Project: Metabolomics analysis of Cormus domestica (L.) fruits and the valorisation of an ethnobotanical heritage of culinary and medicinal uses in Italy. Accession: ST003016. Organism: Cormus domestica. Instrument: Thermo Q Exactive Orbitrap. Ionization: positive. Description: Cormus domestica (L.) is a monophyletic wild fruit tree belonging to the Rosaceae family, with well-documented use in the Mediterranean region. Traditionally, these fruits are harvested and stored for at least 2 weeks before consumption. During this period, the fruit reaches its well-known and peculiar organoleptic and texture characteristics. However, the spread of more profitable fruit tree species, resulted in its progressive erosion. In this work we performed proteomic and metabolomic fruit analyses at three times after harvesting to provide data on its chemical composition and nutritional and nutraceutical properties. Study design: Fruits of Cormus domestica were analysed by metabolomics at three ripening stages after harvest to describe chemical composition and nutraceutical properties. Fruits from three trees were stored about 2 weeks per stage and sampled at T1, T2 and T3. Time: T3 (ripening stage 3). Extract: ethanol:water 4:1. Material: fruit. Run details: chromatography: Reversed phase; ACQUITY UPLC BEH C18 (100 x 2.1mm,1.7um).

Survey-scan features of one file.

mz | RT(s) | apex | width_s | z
127.9791 | 505 | 1.8e6 | 147 | -
267.1564 | 505 | 1.4e6 | 3 | -
162.9913 | 505 | 1.3e6 | 4 | -
307.1877 | 506 | 1.7e6 | 6 | -
183.9757 | 506 | 2.8e6 | 244 | -
249.1459 | 508 | 8.4e6 | 3 | 1
227.1639 | 508 | 3.0e6 | 3 | 1
209.1535 | 508 | 1.4e6 | 3 | -
153.1272 | 508 | 9.7e5 | 4 | -
343.2088 | 508 | 1.0e6 | 3 | -
351.1775 | 508 | 1.7e6 | 3 | 1
317.1357 | 509 | 1.3e6 | 3 | -
277.1791 | 510 | 1.5e6 | 4 | 1
317.1721 | 510 | 3.2e6 | 3 | 1
253.1408 | 510 | 8.4e6 | 3 | 1
143.1065 | 510 | 3.8e6 | 3 | 1
437.1930 | 511 | 5.6e6 | 3 | 1
415.2111 | 511 | 2.0e6 | 3 | 1
432.2376 | 511 | 1.0e6 | 3 | 1
252.2319 | 512 | 1.8e6 | 3 | 1
348.3258 | 512 | 3.5e6 | 3 | 1
141.9584 | 512 | 3.4e6 | 36 | -
311.2194 | 513 | 8.4e5 | 4 | -
307.2241 | 513 | 5.7e6 | 3 | 1
306.2636 | 513 | 1.2e6 | 3 | -
346.3101 | 513 | 6.1e6 | 3 | 1
125.9861 | 513 | 4.4e6 | 30 | -
267.2316 | 513 | 1.2e6 | 3 | 1
105.0334 | 514 | 2.6e6 | 3 | -
167.0702 | 514 | 1.2e6 | 3 | -
263.1615 | 514 | 1.1e6 | 4 | -
245.1146 | 514 | 7.9e6 | 3 | 1
341.1568 | 516 | 5.5e6 | 4 | 1
319.1750 | 516 | 9.5e5 | 3 | -
353.2295 | 516 | 3.4e6 | 3 | 1
227.1639 | 516 | 1.2e6 | 3 | -
253.1796 | 517 | 1.5e6 | 3 | 1
637.3850 | 517 | 1.4e6 | 3 | 1
265.1773 | 517 | 9.8e5 | 5 | -
195.1378 | 517 | 8.4e5 | 4 | -
615.4033 | 517 | 2.4e6 | 3 | 1
275.1615 | 517 | 2.2e6 | 4 | 1
327.1784 | 517 | 1.1e6 | 3 | 2
308.1851 | 517 | 1.1e6 | 3 | -
258.2789 | 517 | 1.0e6 | 3 | -
228.2683 | 518 | 9.3e5 | 3 | -
181.9787 | 518 | 4.7e6 | 244 | -
253.1407 | 518 | 6.1e6 | 3 | 1
118.9788 | 519 | 5.8e6 | 231 | -
141.9584 | 519 | 2.9e6 | 5 | -
231.1588 | 519 | 2.1e6 | 3 | 1
281.1721 | 519 | 1.1e6 | 3 | -
335.2189 | 519 | 4.0e6 | 4 | 1
129.1272 | 519 | 2.4e6 | 3 | -
361.2345 | 519 | 9.4e5 | 4 | -
299.1616 | 520 | 4.6e6 | 3 | 1
221.1170 | 520 | 2.3e6 | 3 | 1
277.1793 | 520 | 1.4e6 | 3 | -
313.2370 | 520 | 9.4e5 | 8 | 1
294.2061 | 520 | 9.1e5 | 3 | -
349.1982 | 520 | 1.3e6 | 4 | 1
309.2052 | 520 | 1.2e6 | 4 | -
217.1796 | 520 | 9.9e5 | 3 | -
199.1690 | 520 | 4.2e6 | 4 | 1
274.2738 | 520 | 3.9e6 | 3 | 1
111.1167 | 520 | 3.6e6 | 3 | 1
267.1564 | 520 | 1.4e6 | 3 | -
141.9584 | 521 | 2.8e6 | 2 | -
251.1978 | 521 | 1.7e6 | 4 | 1
348.3257 | 522 | 4.2e6 | 3 | 1
318.3000 | 522 | 1.3e6 | 3 | 1
173.0781 | 522 | 1.1e6 | 102 | -
172.1693 | 523 | 3.0e6 | 3 | 1
194.1513 | 523 | 1.1e6 | 3 | -
162.9914 | 524 | 1.3e6 | 33 | -
273.1095 | 524 | 1.1e6 | 2 | -
290.2840 | 524 | 1.9e6 | 3 | 1
317.2084 | 524 | 1.2e6 | 3 | -
119.0848 | 525 | 1.2e6 | 1 | -
141.9584 | 525 | 2.5e6 | 3 | -
338.2605 | 525 | 1.8e6 | 8 | 1
272.2582 | 525 | 1.0e6 | 3 | -
446.2534 | 526 | 5.2e6 | 4 | 1
444.2376 | 526 | 4.3e6 | 3 | 1
107.0854 | 526 | 1.0e6 | 4 | -
299.1487 | 526 | 8.3e5 | 3 | -
119.0852 | 526 | 4.8e6 | 3 | 1
135.0801 | 526 | 3.6e6 | 3 | 1
867.3709 | 526 | 3.3e6 | 3 | 1
243.0957 | 526 | 3.1e6 | 3 | 2
499.1634 | 526 | 2.9e6 | 3 | 1
846.4416 | 526 | 2.3e6 | 2 | 1
281.1382 | 526 | 2.3e6 | 3 | 1
488.3002 | 526 | 2.3e6 | 3 | 1
523.1300 | 526 | 1.6e6 | 3 | 1
515.1358 | 526 | 1.0e6 | 3 | 1
483.1860 | 526 | 9.4e5 | 3 | 1
247.5958 | 526 | 9.0e5 | 3 | -
346.3102 | 526 | 8.1e6 | 3 | 1
505.1804 | 526 | 1.3e6 | 3 | 1
476.2639 | 527 | 7.9e6 | 3 | 1
462.2483 | 527 | 4.9e6 | 3 | 1
197.1534 | 527 | 8.9e5 | 4 | -
614.4410 | 528 | 1.4e6 | 2 | 1
141.9584 | 529 | 2.9e6 | 4 | -
173.9847 | 529 | 4.4e6 | 5 | -
274.2737 | 529 | 8.4e5 | 3 | -
348.3257 | 530 | 6.6e6 | 3 | 1
207.1351 | 530 | 1.4e6 | 3 | -
318.2788 | 530 | 2.2e6 | 3 | 1
419.2399 | 530 | 1.3e6 | 3 | 1
263.1977 | 530 | 1.1e6 | 4 | -
509.3235 | 531 | 9.0e5 | 3 | 1
295.2265 | 531 | 1.5e6 | 6 | 1
223.1664 | 531 | 1.3e6 | 3 | -
461.4945 | 531 | 9.0e5 | 3 | -
252.2295 | 531 | 7.0e6 | 3 | 1
186.2214 | 531 | 1.4e6 | 3 | -
132.9581 | 531 | 5.0e6 | 245 | -
212.2370 | 531 | 1.5e6 | 3 | -
231.2459 | 531 | 1.4e6 | 3 | -
333.2033 | 531 | 1.2e6 | 3 | -
460.4913 | 532 | 5.2e6 | 3 | -
323.2190 | 532 | 3.6e6 | 5 | 1
527.3342 | 532 | 1.4e6 | 3 | 1
265.0228 | 532 | 1.9e6 | 218 | -
338.2604 | 532 | 1.6e6 | 3 | 1
301.2848 | 532 | 1.6e6 | 3 | -
296.2195 | 532 | 2.3e6 | 3 | 1
228.1958 | 532 | 1.1e6 | 3 | -
186.1850 | 533 | 1.6e6 | 3 | -
335.2189 | 533 | 2.9e6 | 5 | 1
141.9584 | 533 | 2.8e6 | 9 | -
330.2635 | 533 | 1.1e6 | 4 | -
151.0050 | 534 | 4.3e6 | 232 | -
241.1769 | 534 | 1.4e6 | 3 | -
361.1981 | 534 | 1.3e6 | 3 | -
367.2453 | 534 | 9.2e5 | 15 | -
247.1666 | 534 | 1.1e6 | 3 | -
173.9847 | 535 | 4.0e6 | 1 | -
271.2265 | 535 | 3.0e6 | 3 | 1
237.1457 | 535 | 1.4e6 | 4 | -
257.2108 | 535 | 1.7e6 | 6 | 1
254.2475 | 536 | 3.7e6 | 3 | 1
102.1276 | 537 | 5.6e6 | 135 | -
265.1771 | 537 | 2.0e6 | 5 | 1
249.1822 | 537 | 7.1e6 | 3 | 1
173.9847 | 537 | 3.9e6 | 4 | -
191.1791 | 537 | 1.5e6 | 3 | -
198.1850 | 537 | 1.1e6 | 3 | -
209.1897 | 537 | 1.1e6 | 3 | -
135.1166 | 537 | 1.0e6 | 3 | -
153.1272 | 537 | 1.0e6 | 3 | -
223.2053 | 537 | 8.9e5 | 3 | -
347.1250 | 537 | 8.6e5 | 3 | -
294.2061 | 537 | 2.4e6 | 2 | 1
299.1615 | 538 | 6.5e6 | 2 | 1
221.1170 | 538 | 2.4e6 | 3 | 1
338.2603 | 538 | 2.1e6 | 3 | 1
337.2346 | 538 | 1.2e6 | 8 | -
319.2241 | 539 | 6.6e6 | 3 | 1
415.2110 | 539 | 5.2e6 | 3 | 1
149.0959 | 539 | 4.3e6 | 3 | 1
297.2422 | 539 | 3.3e6 | 3 | 1
453.1668 | 539 | 2.6e6 | 3 | -
267.1563 | 539 | 1.3e6 | 5 | -
851.3970 | 539 | 1.0e6 | 2 | 1
359.2399 | 540 | 6.1e6 | 3 | 1
354.2846 | 540 | 4.6e6 | 3 | 1
230.2476 | 540 | 4.8e6 | 3 | 1
295.2266 | 541 | 2.5e6 | 3 | 1
409.2557 | 541 | 1.4e6 | 9 | 1
162.9915 | 541 | 1.3e6 | 41 | -
227.1638 | 541 | 4.8e6 | 3 | 1
88.1119 | 541 | 3.2e6 | 117 | -
195.1378 | 541 | 2.1e6 | 3 | 1
330.2635 | 541 | 1.5e6 | 3 | 1
213.1484 | 541 | 1.5e6 | 3 | -
357.2008 | 541 | 1.2e6 | 2 | -
149.1323 | 541 | 9.7e5 | 3 | -
277.2158 | 541 | 9.2e5 | 3 | -
309.2421 | 541 | 8.7e5 | 3 | -
318.2788 | 542 | 4.7e6 | 3 | 1
90.9765 | 542 | 4.6e6 | 64 | -
259.1665 | 542 | 1.4e6 | 3 | -
209.1534 | 542 | 1.1e6 | 3 | -
269.1719 | 542 | 9.6e5 | 3 | -
191.1792 | 542 | 1.7e6 | 3 | -
249.1822 | 542 | 7.9e6 | 3 | 1
325.1982 | 542 | 2.0e6 | 3 | 1
209.1897 | 542 | 1.2e6 | 3 | -
135.1166 | 542 | 1.2e6 | 3 | -
289.1793 | 542 | 1.1e6 | 6 | -
153.1272 | 542 | 1.1e6 | 3 | -
223.2054 | 542 | 9.4e5 | 3 | -
338.2607 | 543 | 3.4e6 | 3 | 1
311.1611 | 543 | 1.5e6 | 3 | -
333.2032 | 543 | 1.2e6 | 7 | -
365.2291 | 543 | 9.3e5 | 11 | -
76.0737 | 543 | 2.1e6 | 1 | -
274.2735 | 543 | 1.1e6 | 3 | -
241.2159 | 543 | 8.3e5 | 13 | -
265.2138 | 543 | 9.8e5 | 4 | -
134.0961 | 544 | 1.3e6 | 3 | -
221.1896 | 544 | 8.9e5 | 3 | -
348.3256 | 544 | 5.6e6 | 3 | 1
91.0523 | 544 | 2.4e6 | 2 | -
301.7371 | 544 | 9.3e5 | 3 | -
127.0388 | 544 | 3.9e6 | 75 | -
76.0736 | 544 | 3.2e6 | 3 | -
281.1729 | 544 | 1.1e6 | 3 | -
76.3244 | 544 | 9.3e5 | 3 | -
241.1771 | 545 | 4.3e6 | 3 | 1
173.9847 | 545 | 4.1e6 | 7 | -
212.2368 | 545 | 2.9e6 | 3 | 1
183.1352 | 545 | 1.7e6 | 2 | -
471.3464 | 546 | 7.3e6 | 3 | 1
605.3353 | 546 | 1.3e6 | 2 | 1
141.9584 | 546 | 2.7e6 | 4 | -
453.3358 | 546 | 2.4e6 | 3 | 1
506.3837 | 546 | 1.3e6 | 3 | 1
579.3271 | 546 | 1.3e6 | 3 | 1
292.2240 | 546 | 1.1e6 | 4 | -
425.3411 | 546 | 9.4e5 | 3 | 1
325.1981 | 546 | 2.8e6 | 3 | 1
267.1565 | 546 | 1.3e6 | 3 | -
265.1771 | 546 | 1.2e6 | 6 | -
294.2399 | 546 | 1.1e6 | 2 | -
272.2582 | 547 | 2.2e6 | 3 | 1
140.0680 | 547 | 1.8e6 | 22 | -
127.9791 | 547 | 1.4e6 | 53 | -
129.0520 | 547 | 4.2e6 | 51 | -
125.9861 | 547 | 4.0e6 | 34 | -
349.0596 | 547 | 1.2e6 | 3 | -
302.2839 | 548 | 2.9e6 | 3 | 1
267.1928 | 548 | 9.7e5 | 5 | -
338.2602 | 549 | 2.8e6 | 3 | 1
257.1508 | 549 | 2.0e6 | 3 | 1
173.9846 | 550 | 3.7e6 | 1 | -
331.1876 | 550 | 1.7e6 | 3 | 1
365.1356 | 550 | 2.1e6 | 3 | 1
271.1665 | 550 | 1.3e6 | 3 | -
277.1796 | 551 | 8.5e6 | 2 | 1
290.2839 | 551 | 1.9e6 | 3 | 1
161.0958 | 551 | 1.8e6 | 3 | -
203.1064 | 551 | 1.1e6 | 3 | -
323.2554 | 551 | 8.6e5 | 4 | -
471.3464 | 551 | 9.7e5 | 3 | 1
348.3257 | 552 | 7.7e6 | 3 | 1
489.3568 | 552 | 1.4e6 | 3 | 1
437.1929 | 552 | 3.6e6 | 3 | 1
244.2632 | 552 | 9.4e5 | 3 | -
293.2085 | 553 | 2.4e6 | 4 | 1
267.1564 | 553 | 1.8e6 | 3 | 1
361.1981 | 553 | 1.8e6 | 3 | 1
173.9847 | 554 | 3.4e6 | 2 | -
287.1979 | 554 | 1.2e6 | 3 | 1
353.2299 | 554 | 1.0e6 | 5 | -
365.2771 | 554 | 6.4e6 | 3 | 1
249.1847 | 554 | 4.9e6 | 3 | 1
343.2952 | 555 | 6.9e6 | 3 | 1
271.1665 | 555 | 2.0e6 | 3 | 1
141.9584 | 555 | 2.0e6 | 2 | -
301.1772 | 555 | 1.3e6 | 3 | 1
378.3209 | 555 | 9.5e5 | 3 | -
119.0854 | 555 | 9.0e5 | 3 | -
340.2478 | 555 | 9.8e5 | 2 | -
281.1721 | 556 | 1.5e6 | 4 | 1
306.2789 | 556 | 7.2e6 | 3 | 1
309.2034 | 556 | 3.1e6 | 3 | 1
453.3357 | 556 | 1.7e6 | 3 | 1
357.2009 | 557 | 2.8e6 | 3 | 1
354.2553 | 557 | 8.6e5 | 2 | -
333.2033 | 557 | 2.0e6 | 3 | 1
309.2421 | 557 | 1.8e6 | 3 | 1
219.1740 | 557 | 1.5e6 | 3 | -
383.2103 | 557 | 1.5e6 | 3 | -
393.2609 | 557 | 1.1e6 | 7 | 1
227.1639 | 557 | 8.1e6 | 3 | 1
195.1378 | 557 | 3.4e6 | 3 | 1
277.2160 | 557 | 2.5e6 | 3 | 1
267.1564 | 557 | 1.7e6 | 3 | -
311.2210 | 557 | 1.1e6 | 3 | -
342.2634 | 557 | 1.0e6 | 2 | -
191.0853 | 558 | 5.5e6 | 3 | 1
145.0493 | 558 | 2.8e6 | 89 | -
213.1485 | 558 | 1.6e6 | 4 | -
149.1323 | 558 | 9.3e5 | 4 | -
256.2632 | 558 | 1.5e6 | 4 | -
277.1197 | 558 | 2.0e6 | 3 | 1
279.1928 | 558 | 1.5e6 | 10 | 1
221.1507 | 559 | 1.9e6 | 3 | -
340.3571 | 559 | 8.4e5 | 3 | -
349.2346 | 560 | 1.8e6 | 5 | 1
338.2662 | 560 | 1.2e6 | 2 | -
289.2136 | 560 | 1.2e6 | 4 | 1
163.0751 | 561 | 4.5e6 | 4 | 1
343.1537 | 561 | 1.5e6 | 4 | 1
256.2995 | 561 | 1.4e6 | 3 | -
195.1016 | 561 | 3.0e6 | 3 | 1
381.2609 | 561 | 1.5e6 | 11 | 1
173.9847 | 561 | 3.5e6 | 84 | -
273.1459 | 561 | 3.5e6 | 3 | 1
379.2451 | 561 | 2.4e6 | 4 | 1
200.2007 | 561 | 1.5e6 | 3 | -
347.2553 | 561 | 1.1e6 | 4 | -
185.0571 | 561 | 1.1e6 | 3 | -
553.3498 | 562 | 8.7e5 | 2 | 1
222.1825 | 562 | 8.6e5 | 3 | -
509.3234 | 562 | 5.0e6 | 3 | 1
487.3413 | 562 | 8.6e5 | 4 | 1
318.3153 | 562 | 2.6e6 | 3 | 1
298.3466 | 562 | 9.3e5 | 3 | -
141.9584 | 562 | 2.1e6 | 3 | -
349.1407 | 562 | 9.8e5 | 3 | -
201.0883 | 563 | 3.7e6 | 2 | 1
161.0958 | 563 | 3.0e6 | 5 | 1
159.1166 | 563 | 2.8e6 | 3 | 1
284.2218 | 563 | 1.2e6 | 3 | -
305.1507 | 563 | 1.4e6 | 3 | 1
177.1271 | 563 | 1.3e6 | 3 | -
312.2530 | 563 | 1.1e6 | 3 | -
175.1115 | 563 | 9.4e5 | 3 | -
255.1927 | 563 | 1.6e6 | 5 | 1
251.2002 | 563 | 8.5e5 | 4 | -
273.1822 | 564 | 1.4e6 | 2 | -
296.2582 | 564 | 9.6e5 | 3 | -
255.2427 | 564 | 1.4e6 | 3 | -
342.3726 | 565 | 9.1e5 | 3 | -
98.9840 | 565 | 1.6e6 | 3 | -
251.1639 | 565 | 1.2e6 | 3 | -
511.3390 | 566 | 5.2e6 | 3 | 1
141.9584 | 566 | 2.2e6 | 4 | -
361.1982 | 566 | 1.1e6 | 3 | -
453.3357 | 566 | 1.0e6 | 3 | 1
163.0387 | 567 | 7.7e6 | 3 | 1
181.0493 | 567 | 6.8e6 | 3 | 1
579.2923 | 567 | 5.1e6 | 2 | 1
205.0858 | 567 | 4.3e6 | 3 | 1
317.1147 | 567 | 3.4e6 | 3 | 1
324.2166 | 567 | 3.2e6 | 3 | 1
333.2033 | 567 | 3.1e6 | 3 | 1
338.2321 | 567 | 2.9e6 | 3 | 1
363.1111 | 567 | 1.3e6 | 3 | -
369.1281 | 567 | 1.2e6 | 2 | -
311.2212 | 567 | 1.0e6 | 3 | -
223.0964 | 567 | 1.0e6 | 2 | -
569.3811 | 567 | 1.0e6 | 2 | -
489.3570 | 567 | 1.0e6 | 2 | -
346.3101 | 567 | 9.6e5 | 3 | -
310.2007 | 567 | 9.2e5 | 3 | -
135.0802 | 567 | 8.8e5 | 3 | -
789.4911 | 567 | 8.5e5 | 2 | 1
286.2738 | 567 | 1.3e6 | 3 | -
278.2477 | 567 | 9.2e5 | 3 | -
455.1591 | 568 | 1.1e6 | 2 | -
305.2109 | 568 | 8.0e6 | 3 | 1
338.2662 | 568 | 2.2e6 | 3 | 1
349.2710 | 568 | 4.6e6 | 3 | 1
309.2785 | 568 | 1.1e6 | 3 | -
211.1091 | 568 | 1.0e6 | 3 | -
313.1432 | 569 | 2.8e6 | 3 | 1
240.2683 | 569 | 1.3e6 | 3 | -
280.2609 | 569 | 5.4e6 | 3 | 1
141.9583 | 569 | 2.0e6 | 2 | -
524.4433 | 569 | 1.9e6 | 2 | 1
326.2452 | 569 | 1.7e6 | 3 | -
318.2401 | 569 | 3.5e6 | 3 | 1
271.2200 | 569 | 1.1e6 | 3 | -
295.1667 | 570 | 1.4e6 | 3 | -
296.2581 | 570 | 1.1e6 | 3 | -
281.1721 | 571 | 8.3e6 | 3 | 1
259.1902 | 571 | 3.1e6 | 3 | 1
323.2191 | 571 | 1.2e6 | 3 | -
337.2347 | 571 | 8.8e5 | 3 | -
363.1109 | 571 | 2.9e6 | 3 | 1
265.1770 | 571 | 1.0e6 | 3 | -
379.0832 | 571 | 8.7e5 | 3 | -
559.3235 | 571 | 8.5e5 | 2 | -
317.1147 | 571 | 8.0e6 | 3 | 1
324.2165 | 571 | 5.9e6 | 3 | 1
338.2320 | 571 | 3.9e6 | 3 | 1
369.1280 | 571 | 2.1e6 | 3 | 1
121.0282 | 571 | 1.9e6 | 3 | -
310.2007 | 571 | 1.8e6 | 2 | -
288.2531 | 571 | 1.5e6 | 3 | -
387.0775 | 571 | 1.3e6 | 3 | -
352.2475 | 571 | 1.0e6 | 2 | -
395.1375 | 571 | 8.9e5 | 3 | -
338.2662 | 572 | 4.1e6 | 3 | 1
310.2350 | 572 | 2.3e6 | 3 | 1
141.9584 | 572 | 2.0e6 | 4 | -
377.2658 | 572 | 2.7e6 | 3 | 1
391.2449 | 572 | 1.6e6 | 3 | 1
191.1791 | 572 | 1.5e6 | 3 | -
251.2003 | 573 | 6.2e6 | 3 | 1
347.2551 | 573 | 1.5e6 | 3 | 1
292.2244 | 573 | 9.5e5 | 2 | -
173.0781 | 574 | 1.2e6 | 51 | -
217.1042 | 574 | 9.2e5 | 30 | -
